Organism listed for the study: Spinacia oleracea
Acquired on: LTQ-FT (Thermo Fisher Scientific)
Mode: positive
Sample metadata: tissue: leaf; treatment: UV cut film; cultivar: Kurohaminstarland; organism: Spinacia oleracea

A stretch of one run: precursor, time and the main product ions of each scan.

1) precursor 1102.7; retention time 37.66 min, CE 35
339.2 10
372.3 4
391.3 5
485.2 18
486.2 20
487.2 7
504.2 6
505.3 5
514.3 5
598.3 5
607.3 7
608.3 13
633.4 5
647.3 30
648.2 28
665.2 82
666.2 100
891.6 5
892.5 6
893.3 6
971.5 8
989.4 6
1043.4 6
1044.3 29
1074.7 4
1083.9 4
1084.6 42

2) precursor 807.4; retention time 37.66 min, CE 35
269.0 48
283.6 33
306.6 52
381.2 22
387.4 44
388.7 83
391.4 50
409.5 33
552.3 57
558.9 33
583.4 51
593.3 29
599.1 40
604.6 29
665.5 98
667.8 41
679.4 94
705.4 35
707.3 44
708.6 33
712.8 26
743.5 74
748.3 94
762.3 87
770.7 100
780.4 37
789.0 28
790.5 44
791.6 44

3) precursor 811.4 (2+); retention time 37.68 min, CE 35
666.0 23
666.9 6
680.0 67
680.9 16
722.6 16
727.7 7
736.6 100
737.4 17
787.8 9
788.4 11
793.0 8
793.9 4
994.4 4
1065.3 9
1066.4 6
1164.4 18
1165.5 18
1166.4 4
1221.5 10
1222.5 8

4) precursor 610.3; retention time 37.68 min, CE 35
195.1 17
236.2 9
365.2 15
366.2 5
368.1 11
397.2 99
398.2 26
436.2 13
448.2 100
449.3 25
577.2 22
578.3 9

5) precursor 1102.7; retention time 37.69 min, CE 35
339.1 11
485.3 19
486.2 27
487.2 6
504.2 6
515.2 5
598.2 5
607.1 9
608.3 9
633.3 4
647.2 23
648.3 26
665.2 76
666.3 100
891.3 6
892.3 9
893.3 4
970.5 5
989.4 5
1043.4 5
1044.4 32
1083.5 9
1084.4 40

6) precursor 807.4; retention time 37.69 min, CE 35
329.1 30
334.5 10
360.6 7
386.3 13
389.2 11
391.2 19
435.3 22
539.2 11
589.2 8
622.4 6
649.6 16
665.6 29
666.3 7
680.4 13
685.0 12
743.2 100
763.5 25
774.4 15
788.3 22
789.5 21
790.4 6

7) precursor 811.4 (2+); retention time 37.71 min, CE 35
666.1 24
667.0 5
680.1 72
680.8 8
722.6 21
727.6 7
736.5 100
737.4 19
788.1 17
793.5 7
994.4 5
1065.4 10
1066.5 6
1164.5 20
1165.5 15
1166.5 4
1221.5 10
1222.5 8

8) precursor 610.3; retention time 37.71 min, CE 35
195.2 19
236.1 8
365.2 13
366.3 4
368.1 12
397.2 92
398.2 25
436.1 13
448.2 100
449.1 25
577.2 22
578.3 9

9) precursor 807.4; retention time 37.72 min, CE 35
281.2 18
335.5 10
391.4 71
407.4 9
435.4 88
437.4 31
453.0 12
464.4 24
471.2 100
502.2 13
519.6 10
534.1 19
546.3 9
577.3 14
593.4 63
628.4 11
634.4 31
666.4 29
692.8 17
695.4 23
709.7 16
743.0 54
748.1 24
763.9 23
775.2 21
789.6 22
791.4 18

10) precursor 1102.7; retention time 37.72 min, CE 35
339.1 8
391.2 4
485.3 21
486.2 20
487.3 7
505.1 5
535.8 5
607.2 11
608.2 11
647.2 18
648.3 30
665.2 91
666.2 100
874.3 6
892.3 11
893.3 8
971.5 6
1043.3 8
1044.4 26
1083.5 11
1084.6 37

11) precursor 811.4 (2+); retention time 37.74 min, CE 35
666.1 23
666.9 4
679.7 33
680.4 43
722.3 9
723.0 13
728.1 7
736.6 100
737.5 16
788.0 14
788.9 5
793.0 6
794.1 4
994.4 5
1065.4 11
1066.4 5
1164.5 20
1165.4 14
1166.6 4
1221.6 11
1222.5 7

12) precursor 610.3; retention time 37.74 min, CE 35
195.1 17
236.1 10
365.2 12
366.2 4
368.2 12
397.2 97
398.2 26
436.2 14
448.2 100
449.3 21
577.2 20
578.3 7

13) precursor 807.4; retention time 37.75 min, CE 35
277.2 15
319.4 25
331.3 36
391.4 13
395.3 37
435.3 61
437.2 45
453.3 13
462.5 26
506.2 45
508.9 12
612.5 11
623.3 7
641.4 18
645.4 9
665.5 28
670.7 9
725.3 20
729.6 8
743.3 100
753.3 20
761.2 39
771.1 76
788.3 48

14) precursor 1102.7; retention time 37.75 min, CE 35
339.1 6
391.2 5
485.3 14
486.2 23
607.2 10
608.3 14
633.3 5
647.3 23
648.3 33
665.2 63
666.2 100
835.2 4
892.4 9
893.2 6
971.4 5
989.3 6
1044.3 27
1084.6 43

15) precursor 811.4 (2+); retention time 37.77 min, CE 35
308.2 4
666.1 22
667.0 5
679.7 28
680.5 45
722.6 14
727.5 7
736.6 100
737.5 17
788.0 14
789.0 5
793.1 6
793.8 4
1065.4 7
1066.4 7
1164.4 18
1165.4 15
1166.5 4
1221.5 10
1222.5 6
1223.5 4

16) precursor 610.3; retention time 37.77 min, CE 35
195.2 18
236.2 9
365.2 12
368.3 10
397.2 100
398.2 21
436.2 12
448.2 96
449.2 25
577.2 23
578.3 8

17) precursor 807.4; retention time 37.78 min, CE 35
273.3 30
335.4 17
337.3 9
389.3 10
395.4 14
407.5 21
409.2 15
410.1 10
486.4 19
499.2 20
524.4 11
535.3 18
548.4 12
558.6 93
585.4 10
622.8 24
651.7 19
658.2 68
665.6 63
666.4 24
680.6 19
684.8 20
708.6 13
712.3 37
713.0 10
743.1 34
761.1 100
762.9 41
764.3 36
771.1 11
788.0 35
789.6 64
790.5 39
791.2 12

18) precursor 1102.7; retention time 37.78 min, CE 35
339.2 8
340.2 4
391.2 6
485.3 21
486.3 21
599.1 6
607.2 12
608.3 9
632.4 5
647.2 34
648.3 23
665.2 100
666.2 84
892.3 9
893.2 7
970.5 5
971.4 6
989.5 5
1043.3 7
1044.4 25
1083.5 8
1084.5 37

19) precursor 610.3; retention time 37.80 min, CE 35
195.1 19
236.2 11
365.2 13
366.2 5
368.2 11
397.2 100
398.2 22
436.1 13
448.1 100
449.1 23
577.2 24
578.2 9

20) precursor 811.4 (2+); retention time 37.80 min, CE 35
308.2 5
665.8 19
666.5 21
679.8 59
680.6 66
722.6 24
723.5 9
727.7 12
728.5 6
736.2 82
736.9 100
737.9 6
788.1 26
789.0 6
793.0 7
794.0 7
994.4 8
995.5 4
1065.4 10
1066.4 9
1164.4 31
1165.5 28
1166.4 5
1221.4 15
1222.4 15
1223.4 4
1358.6 4

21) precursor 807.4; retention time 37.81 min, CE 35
281.4 22
336.8 15
347.4 22
353.1 29
367.2 35
391.2 17
395.5 14
396.2 43
405.4 32
423.6 69
437.5 100
453.1 49
456.2 84
471.3 15
480.4 15
531.5 26
552.0 90
558.9 65
574.7 49
581.9 16
598.3 30
622.3 9
623.3 14
656.7 33
665.6 35
743.4 19
748.5 30
789.4 36

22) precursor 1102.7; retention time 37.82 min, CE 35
339.1 5
340.2 5
485.3 13
486.2 17
487.2 8
504.2 6
514.3 4
607.2 10
608.4 9
647.2 23
648.3 24
665.2 71
666.2 100
892.3 8
893.3 5
989.5 6
1044.4 24
1084.5 25

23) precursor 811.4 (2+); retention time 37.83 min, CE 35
665.9 14
666.5 12
680.1 69
681.0 10
722.3 8
723.1 13
727.7 8
736.6 100
737.4 13
787.8 9
788.6 10
793.0 6
794.0 5
994.4 5
1065.4 10
1066.4 5
1164.4 20
1165.5 14
1166.5 5
1221.5 10
1222.5 9

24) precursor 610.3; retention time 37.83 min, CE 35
195.1 18
236.2 8
365.2 14
366.2 5
368.2 11
397.2 100
398.2 24
436.1 16
448.2 97
449.3 23
577.2 24
578.2 8

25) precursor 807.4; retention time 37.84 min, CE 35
298.5 20
299.3 26
329.4 17
347.3 16
367.0 17
381.5 24
387.4 37
391.2 27
409.2 19
435.4 17
437.5 23
455.0 10
474.3 15
553.4 81
558.8 73
621.8 49
665.5 39
666.6 8
677.4 44
707.4 12
731.0 44
742.1 56
743.4 48
748.4 21
760.1 48
761.4 81
770.8 18
780.8 31
788.8 77
789.5 100

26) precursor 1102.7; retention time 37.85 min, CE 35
339.2 8
485.3 19
486.2 21
487.1 12
504.2 6
536.3 4
607.5 11
608.5 7
647.2 26
648.2 24
665.2 80
666.2 100
860.1 5
892.3 9
893.2 5
971.6 6
989.5 4
1043.5 6
1044.5 25
1083.7 7
1084.5 39

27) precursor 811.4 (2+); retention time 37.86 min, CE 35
308.2 4
665.8 13
666.4 14
679.7 40
680.4 44
722.4 10
723.1 10
727.9 7
736.6 100
737.4 18
788.0 17
789.0 4
793.5 9
994.2 6
1065.4 8
1066.5 6
1164.5 20
1165.5 17
1166.4 5
1221.5 10
1222.5 8

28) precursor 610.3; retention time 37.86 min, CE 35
195.1 16
236.2 8
365.3 13
366.2 4
368.2 9
397.2 94
398.2 23
436.1 10
448.1 100
449.1 22
577.2 22
578.3 9

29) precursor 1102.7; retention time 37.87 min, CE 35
339.2 7
485.3 18
486.2 18
487.1 6
504.2 5
598.5 4
607.3 9
608.2 11
632.4 5
647.2 18
648.3 26
665.2 68
666.3 100
746.2 5
892.4 8
893.2 8
971.4 6
989.4 5
1043.8 8
1044.5 13
1083.7 6
1084.6 37

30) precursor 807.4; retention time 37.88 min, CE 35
239.4 30
295.2 20
302.3 60
311.5 10
315.4 26
349.4 36
385.5 17
391.3 25
411.5 64
435.7 16
437.3 98
453.3 14
468.6 12
485.5 73
522.2 14
526.4 42
541.2 16
566.3 20
583.2 35
599.3 31
610.3 14
665.3 72
697.7 12
731.5 22
743.3 100
748.6 30
760.8 46
789.0 23
791.4 30

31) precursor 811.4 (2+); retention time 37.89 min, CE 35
666.1 21
666.9 4
679.8 32
680.5 39
722.6 23
728.1 5
736.6 100
737.4 18
788.1 13
788.9 5
793.1 7
994.5 5
1065.4 10
1066.3 6
1164.5 20
1165.5 13
1166.4 5
1221.5 11
1222.5 9

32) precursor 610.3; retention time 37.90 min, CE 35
174.2 5
195.1 17
236.2 10
365.2 15
366.3 5
368.2 12
397.2 100
398.3 23
436.1 14
448.2 98
449.2 24
577.2 27
578.2 9

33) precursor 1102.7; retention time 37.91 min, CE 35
339.2 10
340.1 4
485.2 23
486.2 21
487.2 7
504.4 9
505.3 5
607.3 13
608.2 9
632.6 4
647.3 28
648.3 31
665.2 96
666.2 100
779.2 5
892.5 6
893.3 5
971.4 6
989.4 6
1043.7 6
1044.4 27
1084.0 16
1084.6 40

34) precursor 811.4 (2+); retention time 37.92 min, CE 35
665.8 13
666.5 15
679.7 29
680.5 59
722.6 17
727.9 7
736.6 100
737.4 18
788.1 20
788.9 4
793.6 9
1065.4 8
1066.5 6
1164.5 21
1165.5 15
1166.4 6
1221.5 10
1222.5 9

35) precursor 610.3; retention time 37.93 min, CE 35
195.1 16
236.2 10
365.2 14
366.2 5
368.1 11
397.2 100
398.3 24
436.1 12
448.2 97
449.1 23
577.2 23
578.3 8

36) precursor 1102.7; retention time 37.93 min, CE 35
339.2 7
485.3 18
486.2 20
487.3 4
504.3 6
607.2 13
608.2 9
647.2 23
648.3 26
665.3 81
666.2 100
835.3 4
892.3 11
893.4 10
971.4 6
989.3 5
1043.2 5
1044.4 35
1084.5 41

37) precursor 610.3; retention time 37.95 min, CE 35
195.2 20
236.1 9
365.2 16
366.3 6
368.3 11
397.2 100
398.2 26
436.1 14
448.2 96
449.3 21
577.2 23
578.3 7

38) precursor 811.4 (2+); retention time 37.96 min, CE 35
665.8 11
666.5 11
680.1 70
681.0 11
722.6 16
723.4 5
727.6 6
728.5 4
736.6 100
737.4 15
788.0 15
788.9 5
793.4 8
1065.4 8
1066.4 6
1164.4 22
1165.4 16
1221.5 10
1222.5 8

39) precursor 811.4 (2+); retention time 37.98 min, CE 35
308.3 5
665.8 18
666.5 20
680.0 98
680.9 15
722.6 24
727.9 10
736.3 81
737.0 100
787.8 14
788.5 11
793.1 13
794.0 6
994.4 5
995.5 4
1065.4 14
1066.5 9
1164.4 30
1165.5 22
1166.4 7
1221.5 14
1222.5 13
1223.4 5

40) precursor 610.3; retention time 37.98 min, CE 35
195.2 18
236.2 8
365.2 14
366.3 5
368.2 12
397.2 95
398.3 22
436.2 12
448.2 100
449.2 23
577.2 22
578.2 9
